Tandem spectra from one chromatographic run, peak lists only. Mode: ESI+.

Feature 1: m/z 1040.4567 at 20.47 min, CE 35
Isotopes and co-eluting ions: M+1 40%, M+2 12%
```
mz 315.3009 intens 5
mz 559.0906 intens 2
mz 576.3613 intens 6
mz 591.5089 intens 4
mz 622.7185 intens 4
mz 669.2629 intens 6
mz 686.4957 intens 5
mz 687.3518 intens 20
mz 704.4993 intens 3
mz 722.5037 intens 13
mz 780.3232 intens 5
mz 815.5201 intens 2
mz 816.1713 intens 11
mz 833.2649 intens 4
mz 834.7200 intens 6
mz 851.5383 intens 35
mz 908.4891 intens 3
mz 987.4745 intens 2
mz 1022.5011 intens 12
mz 1023.5884 intens 100
```

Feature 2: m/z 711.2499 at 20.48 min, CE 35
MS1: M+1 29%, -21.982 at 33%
```
mz 367.1986 intens 100
mz 666.8546 intens 6
```

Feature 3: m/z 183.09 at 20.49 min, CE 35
```
mz 110.9786 intens 1
mz 128.9702 intens 9
mz 141.9346 intens 6
mz 146.8723 intens 45
mz 164.8880 intens 100
mz 165.9645 intens 1
```

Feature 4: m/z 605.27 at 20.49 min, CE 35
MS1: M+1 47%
```
mz 182.9551 intens 44
mz 242.9949 intens 15
mz 251.1916 intens 17
mz 261.1742 intens 100
mz 327.3160 intens 21
mz 365.3396 intens 40
mz 401.4199 intens 59
mz 428.3394 intens 19
mz 441.1158 intens 66
mz 478.5488 intens 22
mz 506.9672 intens 86
mz 529.4461 intens 17
mz 586.9820 intens 28
```

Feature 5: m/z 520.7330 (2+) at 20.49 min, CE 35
```
mz 337.0668 intens 52
mz 367.3677 intens 17
mz 416.7083 intens 57
mz 426.4409 intens 56
mz 445.8426 intens 34
mz 465.1917 intens 39
mz 477.2150 intens 18
mz 503.2769 intens 80
mz 503.9429 intens 36
mz 512.1439 intens 77
mz 558.3959 intens 17
mz 576.4796 intens 56
mz 593.3036 intens 30
mz 609.4350 intens 20
mz 687.3065 intens 22
mz 704.2547 intens 34
mz 705.4035 intens 29
mz 722.4802 intens 57
mz 746.2950 intens 21
mz 851.6646 intens 100
mz 852.6706 intens 33
mz 908.4034 intens 73
```

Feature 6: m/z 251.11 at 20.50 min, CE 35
```
mz 84.0352 intens 1
mz 114.9469 intens 1
mz 133.0886 intens 5
mz 144.9886 intens 1
mz 150.0378 intens 91
mz 157.0975 intens 10
mz 174.9075 intens 4
mz 178.8749 intens 1
mz 182.9257 intens 3
mz 184.9507 intens 2
mz 186.9883 intens 1
mz 190.0414 intens 74
mz 203.0549 intens 10
mz 205.0759 intens 80
mz 215.0361 intens 2
mz 227.0386 intens 2
mz 228.0570 intens 1
mz 233.0877 intens 100
mz 242.1376 intens 3
```

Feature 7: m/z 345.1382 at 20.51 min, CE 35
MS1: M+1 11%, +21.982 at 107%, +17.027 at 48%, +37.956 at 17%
```
mz 110.9453 intens 3
mz 128.8824 intens 3
mz 144.8552 intens 2
mz 147.0156 intens 13
mz 154.9250 intens 3
mz 162.9650 intens 2
mz 165.0648 intens 12
mz 182.9687 intens 100
mz 198.2054 intens 2
mz 203.0969 intens 2
mz 213.0560 intens 3
mz 227.0309 intens 3
mz 267.2191 intens 2
mz 286.8250 intens 7
mz 287.8919 intens 5
mz 296.1027 intens 2
mz 314.1461 intens 7
mz 325.3292 intens 3
mz 327.2225 intens 5
mz 338.9832 intens 18
```

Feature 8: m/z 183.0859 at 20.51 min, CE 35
```
mz 68.8930 intens 2
mz 110.9025 intens 1
mz 129.0072 intens 11
mz 141.9523 intens 4
mz 146.9089 intens 55
mz 164.9321 intens 100
```

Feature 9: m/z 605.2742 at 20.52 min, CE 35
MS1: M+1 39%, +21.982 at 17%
```
mz 183.1363 intens 4
mz 229.1598 intens 3
mz 242.9786 intens 4
mz 261.1084 intens 100
mz 344.9142 intens 10
mz 362.3336 intens 13
mz 405.4167 intens 10
mz 442.9656 intens 9
mz 489.0464 intens 4
mz 490.1394 intens 3
mz 500.1341 intens 3
mz 503.6102 intens 3
mz 504.4858 intens 5
mz 506.8452 intens 11
mz 514.9543 intens 3
mz 531.7855 intens 13
mz 546.5494 intens 5
mz 559.9304 intens 4
mz 561.3599 intens 4
mz 569.3163 intens 5
mz 586.9566 intens 20
mz 587.6342 intens 13
```

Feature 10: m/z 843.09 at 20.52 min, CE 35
```
mz 330.0772 intens 65
mz 414.4615 intens 24
mz 423.7306 intens 61
mz 722.2698 intens 19
mz 749.3705 intens 100
```

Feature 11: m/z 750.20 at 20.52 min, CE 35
```
mz 589.5032 intens 31
mz 615.3934 intens 32
mz 652.4902 intens 56
mz 661.4943 intens 40
mz 683.4731 intens 62
mz 693.1499 intens 100
mz 714.2678 intens 32
mz 728.9090 intens 18
mz 732.3236 intens 43
mz 733.6213 intens 17
```

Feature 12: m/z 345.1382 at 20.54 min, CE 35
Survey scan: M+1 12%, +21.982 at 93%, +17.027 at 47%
```
mz 129.0804 intens 7
mz 147.0570 intens 6
mz 165.2135 intens 6
mz 183.0107 intens 100
mz 240.9077 intens 2
mz 244.2679 intens 3
mz 248.0176 intens 4
mz 255.1183 intens 2
mz 256.9065 intens 3
mz 268.7212 intens 2
mz 278.0109 intens 5
mz 309.2010 intens 1
mz 328.1441 intens 1
mz 335.8861 intens 9
```

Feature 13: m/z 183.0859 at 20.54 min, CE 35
```
mz 110.8692 intens 1
mz 128.9331 intens 11
mz 141.8330 intens 6
mz 146.8203 intens 49
mz 164.9248 intens 100
```

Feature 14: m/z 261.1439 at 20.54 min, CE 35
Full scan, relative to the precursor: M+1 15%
```
mz 86.0550 intens 10
mz 86.9734 intens 3
mz 102.9098 intens 1
mz 118.8594 intens 2
mz 130.0053 intens 3
mz 130.8348 intens 3
mz 147.9282 intens 100
mz 149.0295 intens 77
mz 203.1216 intens 5
mz 207.1654 intens 2
mz 212.1080 intens 3
mz 216.2356 intens 9
mz 218.1642 intens 2
mz 227.1415 intens 6
mz 244.0947 intens 45
mz 245.1602 intens 2
mz 246.1501 intens 7
mz 247.1935 intens 3
mz 248.2187 intens 2
mz 255.9650 intens 1
```

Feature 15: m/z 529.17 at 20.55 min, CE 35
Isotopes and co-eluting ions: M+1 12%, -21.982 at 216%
```
mz 204.9029 intens 4
mz 261.2601 intens 5
mz 268.9893 intens 8
mz 347.1323 intens 30
mz 348.3280 intens 2
mz 367.2354 intens 100
mz 368.3021 intens 8
mz 381.7685 intens 1
mz 444.5142 intens 3
mz 485.2073 intens 3
mz 522.9910 intens 2
```

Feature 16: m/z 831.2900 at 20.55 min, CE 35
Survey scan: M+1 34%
```
mz 324.8586 intens 17
mz 345.4107 intens 7
mz 367.3844 intens 100
mz 487.3394 intens 55
mz 669.4633 intens 25
mz 763.6207 intens 16
mz 829.1927 intens 17
```

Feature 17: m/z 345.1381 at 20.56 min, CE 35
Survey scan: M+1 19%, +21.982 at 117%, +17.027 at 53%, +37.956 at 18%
```
mz 135.9014 intens 1
mz 141.0630 intens 1
mz 146.8505 intens 7
mz 165.0197 intens 3
mz 183.0013 intens 100
mz 197.2130 intens 1
mz 210.9741 intens 2
mz 212.7803 intens 1
mz 216.2689 intens 2
mz 217.0968 intens 1
mz 229.2505 intens 2
mz 229.9063 intens 3
mz 232.2430 intens 3
mz 244.9003 intens 1
mz 269.1259 intens 1
mz 278.7547 intens 1
mz 303.8239 intens 1
mz 323.2850 intens 2
mz 327.1198 intens 3
mz 333.7603 intens 5
mz 336.1118 intens 4
mz 337.3469 intens 6
```

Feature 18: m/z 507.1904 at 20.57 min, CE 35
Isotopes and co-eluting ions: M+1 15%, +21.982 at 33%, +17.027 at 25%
```
mz 164.9513 intens 6
mz 182.8900 intens 85
mz 200.1943 intens 15
mz 264.0654 intens 5
mz 282.8869 intens 7
mz 343.0978 intens 23
mz 344.7255 intens 100
mz 347.9085 intens 3
mz 376.3907 intens 12
mz 387.1753 intens 8
mz 390.9715 intens 9
mz 393.1656 intens 5
mz 409.2555 intens 6
mz 416.8846 intens 6
mz 418.3257 intens 4
mz 433.6584 intens 7
mz 440.7132 intens 8
mz 471.1138 intens 11
mz 488.9322 intens 19
mz 489.5456 intens 16
mz 497.9161 intens 17
mz 498.9402 intens 11
```

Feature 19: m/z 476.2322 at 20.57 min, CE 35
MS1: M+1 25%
```
mz 147.0052 intens 3
mz 164.8296 intens 7
mz 182.9947 intens 100
mz 188.7738 intens 1
mz 317.1816 intens 2
mz 329.1909 intens 4
mz 345.0126 intens 51
mz 357.2151 intens 3
mz 427.2611 intens 8
mz 435.2121 intens 3
mz 445.3608 intens 6
mz 458.3860 intens 9
mz 467.2881 intens 17
```

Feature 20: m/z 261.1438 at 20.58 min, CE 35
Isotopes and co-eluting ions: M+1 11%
```
mz 85.8797 intens 9
mz 87.0698 intens 6
mz 104.0672 intens 1
mz 129.9726 intens 9
mz 130.8513 intens 2
mz 148.0266 intens 100
mz 148.9800 intens 93
mz 203.0648 intens 6
mz 212.1958 intens 7
mz 214.9453 intens 3
mz 215.9699 intens 17
mz 227.1185 intens 12
mz 234.1152 intens 4
mz 235.1849 intens 2
mz 244.0407 intens 92
mz 244.9547 intens 5
mz 253.1659 intens 3
```

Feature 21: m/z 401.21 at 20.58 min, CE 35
```
mz 129.9435 intens 4
mz 146.8582 intens 3
mz 226.0997 intens 4
mz 254.2962 intens 4
mz 255.2206 intens 15
mz 256.1918 intens 2
mz 258.1290 intens 8
mz 269.2614 intens 2
mz 272.2543 intens 4
mz 286.1790 intens 86
mz 304.3402 intens 100
mz 323.3793 intens 4
mz 341.1621 intens 7
mz 342.2882 intens 5
mz 353.3216 intens 18
mz 365.3728 intens 5
mz 366.0811 intens 5
mz 367.3488 intens 12
mz 371.2406 intens 2
mz 383.3026 intens 32
mz 391.9782 intens 2
mz 393.4756 intens 3
```

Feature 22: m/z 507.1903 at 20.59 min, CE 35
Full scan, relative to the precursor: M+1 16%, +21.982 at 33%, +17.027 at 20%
```
mz 233.1494 intens 73
mz 344.6865 intens 100
mz 504.8630 intens 61
```

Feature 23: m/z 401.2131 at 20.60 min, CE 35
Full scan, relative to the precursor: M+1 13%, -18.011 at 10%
```
mz 116.0540 intens 2
mz 129.9709 intens 2
mz 140.0742 intens 3
mz 158.2033 intens 2
mz 225.9383 intens 5
mz 251.1378 intens 3
mz 254.1007 intens 3
mz 255.1119 intens 12
mz 258.2098 intens 8
mz 268.2439 intens 7
mz 269.0251 intens 3
mz 272.3149 intens 3
mz 286.1308 intens 100
mz 304.2067 intens 66
mz 341.3270 intens 4
mz 342.1985 intens 3
mz 353.3218 intens 17
mz 365.3248 intens 3
mz 366.3137 intens 3
mz 367.3139 intens 10
mz 371.3549 intens 4
mz 383.3988 intens 34
```

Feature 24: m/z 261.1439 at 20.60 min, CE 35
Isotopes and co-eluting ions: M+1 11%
```
mz 84.9002 intens 1
mz 85.9730 intens 2
mz 86.8966 intens 7
mz 129.9420 intens 1
mz 144.8352 intens 2
mz 147.9680 intens 100
mz 149.0133 intens 77
mz 163.7974 intens 1
mz 203.0855 intens 6
mz 204.2035 intens 1
mz 215.1013 intens 2
mz 216.2010 intens 11
mz 227.0270 intens 9
mz 235.0453 intens 2
mz 236.2609 intens 3
mz 244.1107 intens 59
```

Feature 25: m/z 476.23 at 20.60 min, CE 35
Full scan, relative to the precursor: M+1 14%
```
mz 146.9653 intens 4
mz 165.1073 intens 3
mz 183.1200 intens 100
mz 198.0870 intens 2
mz 329.0450 intens 13
mz 345.0286 intens 6
mz 442.2961 intens 7
```

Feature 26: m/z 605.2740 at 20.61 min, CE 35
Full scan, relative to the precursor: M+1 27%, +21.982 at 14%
```
mz 183.7758 intens 8
mz 259.1379 intens 7
mz 261.2067 intens 52
mz 262.0833 intens 100
mz 347.7502 intens 18
mz 364.8415 intens 10
mz 378.9741 intens 6
mz 383.0503 intens 6
mz 398.3766 intens 5
mz 402.1302 intens 6
mz 408.9689 intens 5
mz 424.0117 intens 9
mz 437.2246 intens 16
mz 440.9448 intens 21
mz 473.1052 intens 8
mz 507.9944 intens 20
mz 525.4251 intens 17
mz 546.5275 intens 23
mz 570.3821 intens 15
mz 572.5836 intens 7
mz 588.1639 intens 27
mz 596.9813 intens 13
```

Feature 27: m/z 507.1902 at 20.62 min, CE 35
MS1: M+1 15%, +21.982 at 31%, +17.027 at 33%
```
mz 147.0121 intens 32
mz 152.1794 intens 14
mz 164.9212 intens 20
mz 182.9773 intens 100
mz 226.2335 intens 16
mz 246.9992 intens 10
mz 325.2092 intens 24
mz 345.0944 intens 59
mz 387.2029 intens 36
mz 409.4582 intens 12
mz 418.0262 intens 21
mz 426.1945 intens 32
mz 431.6880 intens 10
mz 442.6844 intens 10
mz 458.2619 intens 11
mz 460.7874 intens 12
mz 464.3058 intens 12
mz 470.3236 intens 13
mz 486.4900 intens 20
mz 489.0034 intens 19
mz 498.3033 intens 10
mz 499.0378 intens 15
```

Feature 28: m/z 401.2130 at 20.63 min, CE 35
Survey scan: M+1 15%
```
mz 146.9756 intens 3
mz 155.9691 intens 2
mz 225.1700 intens 2
mz 226.2213 intens 3
mz 227.1893 intens 3
mz 238.2535 intens 2
mz 251.7577 intens 4
mz 255.2457 intens 3
mz 258.2645 intens 15
mz 268.1569 intens 9
mz 269.0669 intens 3
mz 286.1621 intens 100
mz 287.0833 intens 3
mz 288.1091 intens 1
mz 304.2328 intens 76
mz 342.3841 intens 2
mz 353.3875 intens 15
mz 365.2862 intens 4
mz 366.3287 intens 5
mz 367.2587 intens 3
mz 371.0883 intens 4
mz 383.3314 intens 34
```

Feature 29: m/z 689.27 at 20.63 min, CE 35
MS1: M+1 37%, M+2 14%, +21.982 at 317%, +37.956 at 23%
```
mz 508.8715 intens 97
mz 537.9096 intens 26
mz 589.4172 intens 100
```

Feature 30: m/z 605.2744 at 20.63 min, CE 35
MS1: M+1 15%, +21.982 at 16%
```
mz 242.8845 intens 6
mz 260.9771 intens 100
mz 262.1764 intens 55
mz 345.0384 intens 14
mz 399.9778 intens 6
mz 415.0600 intens 7
mz 424.1885 intens 6
mz 432.4680 intens 3
mz 444.3056 intens 16
mz 452.0619 intens 4
mz 480.3113 intens 14
mz 490.3839 intens 16
mz 500.5283 intens 13
mz 509.5202 intens 5
mz 518.1764 intens 6
mz 558.9567 intens 6
mz 570.3553 intens 3
mz 579.1310 intens 16
mz 583.7494 intens 9
mz 587.8066 intens 7
mz 595.9713 intens 39
mz 597.5038 intens 15
```

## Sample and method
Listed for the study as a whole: food metagenome, blank sample
Instrument: LTQ-FT (Thermo Fisher Scientific)
Run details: organism: food metagenome; food: Pork hum
Data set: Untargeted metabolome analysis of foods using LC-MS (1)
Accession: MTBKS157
